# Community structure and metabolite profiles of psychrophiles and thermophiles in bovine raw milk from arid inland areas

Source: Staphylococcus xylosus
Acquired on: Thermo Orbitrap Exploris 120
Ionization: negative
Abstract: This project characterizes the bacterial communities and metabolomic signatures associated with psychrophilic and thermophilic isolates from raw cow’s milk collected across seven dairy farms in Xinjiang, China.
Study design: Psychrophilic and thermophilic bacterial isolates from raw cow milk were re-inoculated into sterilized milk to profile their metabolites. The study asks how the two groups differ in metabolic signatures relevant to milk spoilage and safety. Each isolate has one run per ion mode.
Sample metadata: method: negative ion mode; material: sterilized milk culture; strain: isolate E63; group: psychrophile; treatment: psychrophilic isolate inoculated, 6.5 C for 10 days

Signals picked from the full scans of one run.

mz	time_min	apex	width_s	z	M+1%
647.1589	6.64	4.4e4	3	-	-
521.3901	6.65	1.6e5	2	-	-
657.1936	6.65	1.1e5	18	-	-
553.3089	6.65	1.1e5	16	-	-
788.4018	6.65	5.8e4	3	-	-
571.1137	6.65	5.7e4	5	-	-
137.8921	6.65	1.8e5	35	-	-
520.3690	6.65	1.4e5	2	-	-
464.3130	6.65	1.0e5	13	-	-
234.1505	6.65	9.4e4	2	-	-
769.1154	6.65	7.5e4	10	-	-
563.2230	6.65	7.5e4	6	-	-
841.1803	6.65	5.6e4	3	-	-
574.4164	6.66	1.3e5	2	-	-
161.9139	6.66	1.1e5	83	-	-
837.0653	6.66	9.4e4	3	-	-
717.1603	6.66	8.1e4	14	-	-
622.1925	6.66	7.4e4	10	-	-
699.1365	6.66	6.4e4	1	-	-
423.1822	6.66	6.3e4	2	-	-
315.2548	6.66	6.1e4	4	-	-
669.0867	6.66	5.5e4	3	-	-
130.0877	6.66	1.7e5	126	-	-
513.2223	6.66	1.2e5	2	-	-
856.1996	6.66	1.1e5	5	-	-
374.2921	6.66	8.0e4	3	-	-
601.5249	6.67	1.1e5	10	-	-
516.2206	6.67	1.0e5	5	-	-
372.1592	6.67	8.3e4	4	-	-
889.1826	6.67	8.8e4	4	2	113
515.0416	6.67	6.5e4	2	-	-
410.2063	6.67	6.0e4	10	-	-
169.0147	6.67	5.3e4	4	-	-
284.2682	6.68	9.7e4	10	-	-
901.0793	6.68	8.4e4	4	-	-
623.2585	6.68	6.9e4	9	-	-
563.4196	6.68	6.3e4	2	-	-
921.1880	6.68	1.3e5	6	2	69
657.1219	6.68	6.5e4	17	-	-
794.5489	6.68	6.1e4	3	-	-
733.3633	6.68	6.1e4	6	-	-
953.1932	6.69	1.6e5	2	-	-
953.6956	6.69	8.2e4	5	1	83
818.5396	6.69	1.2e5	6	-	-
417.2288	6.69	8.5e4	1	-	-
588.3287	6.69	8.0e4	16	-	-
410.2479	6.69	6.1e4	4	-	-
649.4466	6.70	1.7e5	3	-	-
985.2007	6.70	1.5e5	6	2	68
544.4056	6.70	9.9e4	2	-	-
812.3420	6.70	8.1e4	7	-	-
969.2056	6.70	7.4e4	4	-	-
641.2010	6.70	6.8e4	8	-	-
701.5352	6.70	9.6e4	7	-	-
849.6501	6.70	6.4e4	1	-	-
876.5054	6.70	6.3e4	2	-	-
150.0095	6.71	1.8e5	1	-	-
480.3628	6.71	1.1e5	2	-	-
151.0068	6.71	1.0e5	1	-	-
646.4766	6.71	8.2e4	2	-	-
788.4024	6.71	7.6e4	3	-	-
211.0468	6.71	7.0e4	2	-	-
857.6195	6.71	6.5e4	4	-	-
608.4482	6.71	1.1e5	2	-	-
813.3388	6.71	8.7e4	14	-	-
140.9864	6.72	7.9e4	3	-	-
645.5535	6.73	1.2e5	1	-	-
432.1954	6.73	1.5e5	34	-	-
323.1722	6.73	1.4e5	2	-	-
648.4709	6.74	1.9e5	3	-	-
835.6213	6.74	1.6e5	15	-	-
771.3835	6.74	1.3e5	4	-	-
116.0720	6.74	1.1e5	11	-	-
744.5551	6.74	9.8e4	4	-	-
703.4578	6.74	8.1e4	2	-	-
405.0900	6.74	1.2e5	3	-	-
482.3343	6.74	1.1e5	8	-	-
483.3287	6.74	1.1e5	5	-	-
544.2812	6.74	9.3e4	2	-	-
508.2830	6.74	1.2e5	3	-	-
632.1719	6.74	1.1e5	15	-	-
816.5739	6.74	8.4e4	5	-	-
826.5624	6.75	1.9e5	15	-	-
333.2808	6.75	1.4e5	5	-	-
772.5582	6.75	1.3e5	8	-	-
508.3508	6.75	1.2e5	23	-	-
489.3052	6.75	1.2e5	1	-	-
384.3569	6.75	1.2e5	2	-	-
410.2475	6.75	1.1e5	6	-	-
323.1542	6.75	9.8e4	8	-	-
313.2756	6.75	1.7e5	14	-	-
393.2788	6.75	1.5e5	3	-	-
835.5418	6.75	1.5e5	8	-	-
655.3902	6.75	1.4e5	2	-	-
419.0516	6.75	1.3e5	3	-	-
889.6849	6.75	1.2e5	2	-	-
760.5598	6.75	1.1e5	9	-	-
347.0115	6.75	1.1e5	8	-	-
295.2650	6.75	1.0e5	2	-	-
622.1923	6.75	9.1e4	3	-	-
